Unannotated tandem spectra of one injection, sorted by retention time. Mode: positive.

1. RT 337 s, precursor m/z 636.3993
194.1053 (58), 319.1813 (69), 321.1988 (101), 337.0987 (129), 357.2792 (52), 365.1350 (104), 563.3735 (999), 564.3724 (119), 618.4189 (58), 636.4026 (904)

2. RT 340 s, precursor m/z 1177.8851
357.2766 (999), 358.2801 (198), 359.2830 (34), 375.2864 (154), 785.5902 (88), 786.5912 (54)

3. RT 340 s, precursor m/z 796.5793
355.2600 (59), 357.2769 (999), 358.2811 (244), 373.2713 (90), 375.2894 (64), 391.2838 (189), 413.2657 (55), 415.2795 (345), 416.2852 (85), 433.2880 (43)

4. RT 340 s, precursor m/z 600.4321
180.0984 (999), 181.1011 (219), 305.1830 (302), 306.1862 (139), 357.2743 (62)

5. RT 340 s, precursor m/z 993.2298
357.2764 (999), 375.2843 (157), 414.2611 (140), 415.2834 (259), 599.4196 (119), 600.4243 (286), 600.9289 (244), 602.7820 (124), 617.3380 (125), 619.3398 (473)

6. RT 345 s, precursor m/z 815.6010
337.2502 (183), 355.2607 (296), 357.2748 (999), 358.2798 (263), 369.2755 (754), 370.2780 (151), 373.2708 (379), 387.2876 (662), 388.2888 (161), 391.2815 (285)

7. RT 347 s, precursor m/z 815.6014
337.2558 (140), 355.2596 (228), 357.2757 (999), 358.2793 (213), 369.2728 (747), 370.2792 (142), 373.2704 (383), 387.2827 (558), 388.2857 (199), 391.2795 (189)

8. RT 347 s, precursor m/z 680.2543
337.1013 (568), 338.1054 (134), 365.1340 (999), 366.1373 (268), 367.1375 (41), 369.2571 (42)

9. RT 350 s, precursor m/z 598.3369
135.1276 (62), 147.0571 (111), 162.0514 (999), 163.0530 (153), 180.0978 (416), 190.0456 (494), 191.0513 (121), 208.0593 (556), 303.1667 (107), 355.2631 (159)

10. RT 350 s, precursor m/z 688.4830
103.0701 (259), 117.0855 (341), 131.0668 (999), 175.1282 (180), 189.1087 (169), 233.1749 (236), 247.1460 (174), 337.1030 (457), 337.2393 (221), 357.2790 (219)

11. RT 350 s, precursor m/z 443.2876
124.1234 (38), 153.0938 (77), 160.1150 (41), 161.1263 (35), 185.1275 (49), 235.1009 (86), 259.0360 (39), 261.1886 (35), 305.1434 (44), 443.2862 (999)

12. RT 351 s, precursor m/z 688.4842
103.0696 (129), 131.0657 (999), 189.1077 (132), 247.1506 (182), 279.2237 (131), 337.2298 (270), 357.2786 (141), 369.2603 (113), 370.2625 (158), 449.2456 (118)

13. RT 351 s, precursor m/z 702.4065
163.0715 (214), 229.1559 (65), 261.2161 (72), 297.2417 (73), 333.1793 (999), 334.1803 (343), 365.1361 (164), 385.2481 (179), 386.2435 (77), 474.2614 (155)

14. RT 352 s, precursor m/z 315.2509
93.0652 (151), 95.0825 (223), 105.0288 (843), 105.0660 (168), 106.0311 (188), 107.0804 (175), 109.0949 (247), 121.0963 (234), 145.0980 (142), 149.0559 (999)

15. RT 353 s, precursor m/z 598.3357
147.1140 (41), 162.0522 (999), 163.0536 (64), 180.0986 (99), 190.0468 (559), 208.0582 (481), 209.0597 (49), 242.1572 (39), 337.2488 (60), 355.2600 (96)

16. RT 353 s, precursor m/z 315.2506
95.0831 (53), 105.0298 (887), 105.0653 (62), 106.0349 (103), 109.0964 (63), 117.0646 (47), 131.0845 (67), 133.0934 (62), 149.0558 (999), 150.0587 (48)

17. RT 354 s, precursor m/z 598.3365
109.1009 (78), 121.0958 (93), 149.1250 (92), 162.0512 (999), 165.0912 (124), 190.0452 (337), 191.0502 (150), 208.0565 (616), 217.1530 (99), 355.2628 (167)

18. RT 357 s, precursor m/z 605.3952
355.2602 (195), 365.1327 (137), 373.2719 (212), 401.2520 (292), 401.7533 (174), 402.2542 (120), 410.2545 (999), 410.7568 (364), 411.2560 (106), 605.3940 (880)

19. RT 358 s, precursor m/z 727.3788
335.2156 (64), 337.1013 (999), 337.2346 (107), 338.1056 (204), 724.4062 (64)

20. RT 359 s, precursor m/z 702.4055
116.0655 (48), 163.0720 (71), 287.1745 (91), 333.1780 (999), 334.1826 (190), 361.1756 (37), 365.1431 (39), 446.2612 (81), 474.2563 (105), 587.3442 (42)

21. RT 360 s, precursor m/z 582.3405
146.0563 (760), 174.0522 (587), 175.0563 (71), 192.0605 (504), 193.0686 (47), 337.1035 (999), 337.2567 (81), 338.1036 (246), 339.1068 (62), 355.2628 (74)

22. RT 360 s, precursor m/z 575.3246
172.1124 (160), 229.1497 (66), 271.1784 (999), 272.1845 (201), 299.1742 (394), 300.1758 (85), 319.1822 (280), 320.1868 (81), 347.1774 (90), 412.2570 (73)

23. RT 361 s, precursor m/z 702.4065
163.0719 (264), 229.1546 (109), 243.1428 (97), 287.1741 (132), 333.1776 (999), 334.1845 (131), 337.1037 (80), 365.1342 (140), 373.2674 (90), 474.2613 (332)

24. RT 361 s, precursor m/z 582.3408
146.0563 (693), 147.0580 (86), 162.0511 (117), 174.0514 (180), 185.0933 (69), 187.1473 (83), 190.0486 (77), 192.0630 (332), 337.1025 (999), 338.1057 (279)

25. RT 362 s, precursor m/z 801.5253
411.2482 (999), 412.2532 (275), 413.2619 (226), 414.2672 (50)

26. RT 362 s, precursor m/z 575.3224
158.0954 (152), 161.0936 (106), 172.1132 (134), 231.0922 (104), 237.1463 (120), 271.1764 (999), 299.1717 (454), 319.1799 (344), 337.1002 (286), 365.1356 (211)

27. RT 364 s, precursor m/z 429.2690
91.0493 (216), 107.0803 (343), 119.0816 (999), 135.0784 (252), 255.2472 (122), 285.2403 (582), 286.2496 (139), 411.2456 (265), 413.2557 (120), 429.2694 (521)

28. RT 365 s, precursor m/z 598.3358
146.0570 (45), 162.0514 (999), 163.0552 (102), 190.0458 (450), 191.0508 (61), 208.0569 (668), 209.0591 (77), 245.1475 (44), 355.2603 (414), 356.2630 (132)

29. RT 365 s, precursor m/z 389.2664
145.0983 (396), 147.1132 (885), 157.0961 (294), 159.1126 (400), 161.1289 (289), 171.1140 (315), 199.1454 (442), 213.1582 (301), 307.2408 (355), 325.2507 (999)

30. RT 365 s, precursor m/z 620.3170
230.0396 (999), 231.0421 (120), 309.1671 (44), 337.1044 (71), 355.2645 (56), 365.1345 (100), 413.2661 (253), 414.2698 (46), 431.2717 (69), 620.3177 (474)

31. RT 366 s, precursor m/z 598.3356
146.0565 (309), 162.0517 (999), 163.0549 (112), 174.0502 (47), 190.0462 (841), 191.0497 (56), 208.0575 (834), 247.1665 (52), 355.2593 (705), 356.2628 (129)

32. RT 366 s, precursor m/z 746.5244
115.0730 (111), 119.0830 (132), 131.0666 (999), 175.1279 (422), 189.1053 (314), 305.1836 (115), 413.2695 (169), 415.2079 (148), 429.2695 (231), 746.5148 (119)

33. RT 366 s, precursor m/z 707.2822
164.0713 (53), 215.1789 (39), 293.1549 (42), 337.1052 (71), 365.1332 (999), 365.2301 (57), 366.1354 (331), 367.1332 (40), 367.2454 (125), 397.2481 (41)

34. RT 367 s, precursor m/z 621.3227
161.1284 (51), 208.0573 (54), 230.0395 (999), 231.0435 (107), 305.2063 (79), 365.1368 (90), 413.2613 (338), 414.2674 (116), 431.2773 (56), 621.3177 (322)

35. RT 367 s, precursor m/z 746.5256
87.0370 (90), 103.0695 (81), 117.0872 (66), 131.0670 (999), 132.0746 (86), 189.1092 (100), 233.1674 (85), 437.1961 (69), 743.4051 (83), 746.5287 (132)

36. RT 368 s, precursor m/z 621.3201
230.0393 (999), 231.0430 (65), 337.0996 (75), 355.2624 (37), 365.1248 (34), 413.2657 (367), 414.2690 (78), 621.3186 (473)

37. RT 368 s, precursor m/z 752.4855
138.0829 (49), 163.0757 (58), 203.1020 (50), 320.1909 (49), 365.1287 (205), 367.2399 (74), 437.1871 (344), 438.1947 (68), 679.4562 (106), 752.4823 (999)

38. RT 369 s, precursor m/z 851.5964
185.1244 (193), 298.2104 (408), 310.2087 (210), 381.2538 (145), 411.2932 (260), 441.3097 (146), 494.3364 (137), 554.3830 (176), 667.4747 (215), 851.5963 (999)

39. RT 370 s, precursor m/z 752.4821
268.1429 (76), 279.2281 (72), 299.2579 (230), 337.1038 (79), 437.1909 (562), 438.2024 (236), 439.1975 (114), 502.1065 (70), 679.4667 (89), 752.4879 (999)

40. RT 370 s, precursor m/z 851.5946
298.2098 (504), 299.2113 (111), 383.2979 (82), 411.2928 (146), 494.3310 (152), 554.3949 (216), 607.4174 (85), 667.4729 (132), 668.4744 (113), 851.5960 (999)

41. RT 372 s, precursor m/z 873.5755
299.2517 (73), 316.1560 (80), 377.1852 (70), 395.2921 (87), 555.2625 (83), 663.5762 (75), 668.6368 (78), 870.5818 (72), 871.5521 (87), 873.5794 (999)

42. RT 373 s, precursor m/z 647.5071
149.0559 (153), 279.2296 (283), 280.2322 (32), 297.2403 (56), 337.1021 (999), 338.1090 (47)

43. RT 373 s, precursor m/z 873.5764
357.2769 (145), 410.3145 (83), 481.3292 (77), 482.2964 (84), 483.3034 (87), 497.3304 (87), 499.3419 (89), 672.4036 (73), 676.3882 (78), 873.5786 (999)

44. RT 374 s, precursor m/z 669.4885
277.1854 (39), 279.1150 (28), 280.2376 (41), 337.0990 (142), 355.2301 (62), 357.2712 (49), 365.1333 (56), 366.1423 (56), 397.2458 (33), 669.4870 (999)

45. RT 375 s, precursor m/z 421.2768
149.0919 (99), 180.9837 (138), 198.9951 (68), 215.1757 (84), 275.1997 (67), 339.2652 (63), 357.2755 (999), 358.2815 (291), 413.2343 (133), 414.2326 (78)

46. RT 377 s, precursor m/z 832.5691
155.0075 (48), 268.2615 (45), 299.2555 (764), 300.2602 (129), 379.2229 (70), 422.2635 (326), 423.2639 (65), 440.2747 (999), 441.2800 (205), 442.2794 (48)

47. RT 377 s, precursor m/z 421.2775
149.0924 (252), 152.9910 (156), 180.9847 (253), 215.1810 (143), 261.1857 (126), 275.2000 (147), 357.2756 (999), 358.2820 (295), 413.2303 (207), 419.2762 (104)

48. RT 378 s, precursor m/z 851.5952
185.1229 (114), 287.1724 (119), 298.2105 (391), 411.2965 (192), 462.2580 (360), 480.2485 (413), 494.3300 (124), 554.3950 (148), 667.4749 (155), 851.5897 (999)

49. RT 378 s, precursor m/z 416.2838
80.0463 (94), 135.1146 (102), 156.0753 (115), 163.0275 (90), 187.1410 (107), 197.1224 (125), 397.3072 (114), 413.2639 (337), 414.2682 (999), 416.2849 (450)

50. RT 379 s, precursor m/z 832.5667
155.0043 (114), 229.0436 (68), 299.2554 (696), 300.2559 (106), 379.2206 (120), 422.2662 (227), 440.2747 (999), 441.2675 (256), 442.2653 (57), 443.2881 (101)

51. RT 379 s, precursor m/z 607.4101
337.1087 (202), 355.2588 (98), 357.2772 (452), 358.2859 (117), 401.2523 (160), 410.2569 (999), 410.7563 (508), 411.2580 (253), 447.2441 (149), 465.2503 (87)

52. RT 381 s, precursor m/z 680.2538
337.1017 (489), 338.1070 (77), 365.1335 (999), 366.1384 (252), 367.2450 (32)

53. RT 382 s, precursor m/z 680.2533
337.1022 (502), 338.1053 (134), 365.1338 (999), 366.1367 (231), 367.1402 (34), 367.2409 (54)

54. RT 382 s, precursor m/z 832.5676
155.0124 (125), 216.0615 (136), 268.2622 (137), 299.2530 (492), 300.2580 (166), 413.2609 (254), 422.2636 (237), 440.2729 (999), 441.2799 (218), 443.2820 (198)

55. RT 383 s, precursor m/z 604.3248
91.0480 (77), 146.0565 (102), 192.0615 (79), 214.0441 (999), 261.1128 (106), 337.0996 (418), 413.2645 (539), 414.2637 (121), 431.2580 (65), 604.3237 (836)

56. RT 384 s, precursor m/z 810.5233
117.0880 (80), 245.1247 (91), 270.1381 (80), 319.1841 (94), 337.0990 (413), 398.3618 (93), 416.2778 (112), 447.2345 (84), 737.5250 (86), 810.5256 (999)

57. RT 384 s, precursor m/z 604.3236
214.0445 (999), 215.0488 (89), 309.2231 (46), 337.1000 (164), 357.2632 (58), 365.1291 (45), 413.2622 (596), 414.2661 (110), 431.2735 (51), 604.3251 (762)

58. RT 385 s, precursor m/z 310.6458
185.1272 (225), 199.1397 (181), 202.0160 (137), 248.0228 (327), 250.0544 (175), 251.0490 (135), 252.0578 (228), 266.0297 (999), 287.1991 (163), 293.2068 (166)

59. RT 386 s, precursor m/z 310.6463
149.0566 (194), 159.1129 (179), 187.1523 (190), 197.1309 (192), 199.1537 (166), 220.0260 (166), 230.0113 (189), 248.0175 (199), 250.0515 (429), 266.0279 (999)

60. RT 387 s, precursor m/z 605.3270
146.0558 (56), 214.0443 (999), 215.0518 (83), 291.1927 (61), 337.1058 (52), 365.1302 (47), 413.2658 (541), 414.2699 (135), 431.2761 (113), 605.3278 (370)

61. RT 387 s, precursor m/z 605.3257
214.0445 (999), 215.0485 (72), 291.1535 (67), 291.1935 (68), 337.1024 (202), 365.1345 (102), 413.2627 (469), 414.2679 (104), 431.2777 (52), 605.3239 (277)

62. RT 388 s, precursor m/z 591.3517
116.0635 (129), 188.1404 (467), 222.1227 (802), 223.1249 (210), 229.1506 (206), 335.2091 (999), 336.2141 (601), 337.0951 (265), 338.1077 (127), 363.1962 (389)

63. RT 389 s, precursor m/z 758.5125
163.0596 (100), 183.1387 (155), 292.2206 (97), 337.0961 (240), 445.2340 (245), 446.2349 (125), 582.2368 (92), 732.3351 (91), 745.4329 (107), 758.5162 (999)

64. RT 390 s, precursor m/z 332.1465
95.0821 (42), 97.0989 (41), 105.0288 (677), 106.0326 (51), 123.1118 (34), 149.0556 (999), 150.0589 (138)

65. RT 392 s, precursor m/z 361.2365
105.0291 (999), 106.0334 (115), 137.0555 (270), 152.1083 (36), 163.0722 (348), 164.0725 (45), 183.1137 (37), 195.1015 (36), 240.1427 (34), 265.0104 (51)

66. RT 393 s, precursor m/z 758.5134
169.1351 (48), 213.1259 (51), 337.0997 (80), 371.2849 (54), 413.2711 (51), 429.2859 (50), 445.2374 (206), 446.2329 (96), 534.8203 (54), 758.5143 (999)

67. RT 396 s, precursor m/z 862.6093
131.0655 (999), 175.1282 (238), 189.1097 (112), 248.1607 (92), 258.0453 (84), 305.1239 (81), 363.2456 (90), 701.1658 (78), 783.0474 (82), 862.5995 (212)

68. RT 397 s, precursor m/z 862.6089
117.0864 (327), 131.0662 (999), 175.1311 (130), 189.1101 (105), 233.1668 (198), 247.1506 (139), 337.1027 (151), 599.2958 (78), 722.3776 (87), 862.6061 (322)

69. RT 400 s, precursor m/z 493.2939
98.9795 (236), 149.0904 (138), 155.0087 (620), 173.1313 (145), 184.0697 (999), 188.1421 (150), 222.1214 (147), 258.1153 (133), 271.2373 (189), 337.1100 (194)

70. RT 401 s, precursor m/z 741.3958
337.1016 (999), 338.1080 (183), 339.1064 (38), 427.2822 (109), 428.2893 (51)

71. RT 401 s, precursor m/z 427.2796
121.0959 (79), 135.1103 (104), 147.1134 (85), 149.0912 (133), 213.1650 (85), 243.1732 (80), 322.0802 (106), 329.2144 (96), 407.7679 (82), 427.2788 (999)

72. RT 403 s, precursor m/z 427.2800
91.0515 (138), 135.0798 (116), 157.0973 (115), 184.0709 (134), 189.1232 (210), 216.1818 (125), 329.1946 (128), 349.2437 (114), 425.2495 (119), 427.2811 (999)

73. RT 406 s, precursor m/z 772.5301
97.0575 (17), 337.1035 (55), 365.1334 (146), 366.1406 (19), 411.3172 (18), 445.2315 (26), 457.2969 (33), 473.9998 (20), 622.8657 (17), 772.5299 (999)

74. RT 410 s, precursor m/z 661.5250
123.1112 (87), 243.2100 (85), 244.2127 (96), 261.2166 (278), 279.2305 (999), 280.2322 (201), 297.2407 (190), 329.2705 (94), 337.1030 (206), 351.2477 (240)

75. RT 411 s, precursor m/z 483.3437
104.1002 (111), 149.0946 (79), 155.0077 (111), 167.0417 (75), 184.0712 (107), 293.2169 (72), 337.1048 (205), 418.0765 (78), 481.3028 (186), 483.3456 (999)

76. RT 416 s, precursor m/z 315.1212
77.0364 (34), 105.0288 (999), 105.0928 (38), 106.0302 (94), 112.9849 (43), 116.0554 (38), 149.0555 (831), 150.0585 (152), 190.9597 (36), 231.9457 (38)

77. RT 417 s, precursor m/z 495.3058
98.9802 (290), 155.0072 (999), 164.9161 (124), 184.0660 (107), 199.1423 (111), 212.0216 (111), 225.2249 (94), 244.2284 (95), 337.1083 (151), 339.2891 (147)

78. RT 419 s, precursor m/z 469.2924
95.0784 (85), 98.9796 (431), 115.0789 (54), 141.1250 (61), 155.0060 (999), 156.0092 (114), 296.2957 (69), 327.2857 (94), 357.2274 (59), 423.1920 (72)

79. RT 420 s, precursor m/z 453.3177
79.0499 (32), 115.0319 (145), 137.0550 (80), 147.1122 (36), 149.0086 (28), 337.2029 (88), 355.2079 (31), 361.2725 (50), 362.2767 (33), 453.3156 (999)

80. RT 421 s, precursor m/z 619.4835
321.2367 (999), 322.2408 (97), 323.2262 (45), 337.1006 (107), 339.2346 (135), 340.2417 (54), 357.2460 (492), 358.2494 (171), 359.2510 (53), 619.4777 (53)

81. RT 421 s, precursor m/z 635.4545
319.2191 (37), 321.2414 (59), 337.1019 (999), 337.2018 (320), 338.1049 (281), 338.2080 (56), 343.2194 (50), 355.2138 (560), 356.2139 (79), 365.1355 (131)

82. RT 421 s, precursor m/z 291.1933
91.0513 (185), 95.0424 (56), 95.0820 (178), 97.0607 (85), 107.0829 (288), 123.1127 (75), 135.0762 (999), 136.0785 (89), 175.1027 (55), 208.0841 (56)

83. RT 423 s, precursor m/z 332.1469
105.0291 (989), 106.0341 (58), 149.0558 (999), 150.0568 (102)

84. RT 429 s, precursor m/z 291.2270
91.0481 (248), 95.0834 (189), 105.0654 (310), 131.0825 (278), 135.0762 (999), 136.0789 (156), 149.1293 (154), 174.9815 (274), 190.9578 (405), 291.2264 (510)

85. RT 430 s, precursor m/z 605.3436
189.1560 (49), 251.1781 (37), 263.1581 (44), 291.2277 (238), 292.2219 (40), 337.1028 (999), 338.1064 (198), 339.1048 (102), 365.1401 (125), 453.1986 (51)

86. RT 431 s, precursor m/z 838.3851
245.1347 (44), 275.1996 (30), 277.1242 (32), 337.1047 (30), 457.1798 (29), 491.3882 (31), 548.7478 (34), 817.4035 (39), 835.5156 (29), 838.3840 (999)

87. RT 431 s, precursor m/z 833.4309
134.0982 (225), 244.1290 (999), 245.1372 (175), 262.1405 (736), 276.1176 (647), 294.1356 (253), 362.1950 (190), 655.3373 (185), 816.4008 (424), 817.4108 (228)

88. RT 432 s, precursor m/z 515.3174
121.0564 (56), 155.0069 (198), 173.0144 (56), 176.9899 (112), 194.9975 (141), 251.0204 (132), 272.0911 (55), 341.3026 (87), 425.2412 (103), 515.3182 (999)

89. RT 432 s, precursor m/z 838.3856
371.2878 (118), 389.3030 (96), 429.2939 (995), 430.2913 (302), 431.3022 (222), 432.3195 (98), 447.3001 (284), 448.3152 (127), 461.2252 (99), 838.3901 (999)

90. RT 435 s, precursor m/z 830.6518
189.1609 (73), 371.2920 (999), 372.2937 (292), 389.3017 (308), 390.2921 (46), 407.3126 (74), 408.3132 (46), 424.3353 (70), 429.2947 (259), 447.3042 (139)

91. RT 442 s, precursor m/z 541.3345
95.0812 (90), 149.0917 (100), 164.9156 (86), 288.0998 (92), 290.9412 (91), 312.0958 (101), 314.2760 (118), 323.1813 (86), 447.2263 (97), 541.3337 (999)

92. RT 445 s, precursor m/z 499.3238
121.0972 (78), 151.1429 (61), 155.0056 (173), 162.0490 (62), 220.9311 (80), 223.1030 (65), 244.9560 (82), 255.2150 (75), 307.1725 (64), 499.3239 (999)

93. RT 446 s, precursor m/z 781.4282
337.1033 (536), 338.1050 (102), 467.3109 (999), 468.3149 (382), 469.3195 (77)

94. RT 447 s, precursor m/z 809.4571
338.1068 (93), 365.1342 (999), 366.1368 (114), 367.1406 (87), 455.3429 (92), 456.3167 (68), 467.3101 (854), 468.3152 (296), 469.3138 (89), 580.2947 (76)

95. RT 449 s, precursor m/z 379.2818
95.0819 (112), 111.0391 (132), 123.0401 (999), 124.0449 (159), 137.0551 (82), 149.0995 (81), 277.2068 (91), 334.2756 (130), 359.2572 (165), 361.2791 (99)

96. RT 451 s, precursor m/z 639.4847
337.1024 (999), 338.1059 (109), 339.2199 (223), 340.2206 (62), 357.2296 (422), 358.2338 (58), 375.2415 (230), 376.2440 (73), 637.3655 (41), 639.4829 (69)

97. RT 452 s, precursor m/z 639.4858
337.1024 (999), 338.1031 (197), 339.2159 (195), 340.2266 (79), 357.2321 (243), 358.2288 (48), 375.2414 (187), 376.2443 (60), 637.3604 (55), 639.4880 (103)

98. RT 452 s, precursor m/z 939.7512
195.0814 (76), 262.8834 (97), 375.2341 (137), 393.1937 (80), 467.3101 (81), 518.3132 (76), 629.0791 (69), 639.4880 (999), 640.4899 (464), 641.4990 (104)

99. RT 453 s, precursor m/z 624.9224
175.1299 (145), 215.1472 (145), 233.1700 (156), 307.2260 (118), 323.2530 (999), 324.2642 (246), 337.1001 (353), 361.1818 (117), 397.2393 (147), 622.0312 (161)

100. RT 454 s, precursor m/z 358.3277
105.0297 (999), 106.0332 (96), 107.0815 (62), 163.0737 (616), 203.0562 (56), 263.1868 (56), 305.2286 (141), 306.2309 (64), 339.2229 (180), 341.2484 (347)

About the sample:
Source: Mus musculus
Acquired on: maXis
Strain: C57BL/6NHsd
Material: feces
Title: Letrozole Treated Mice Fecal Metabolome
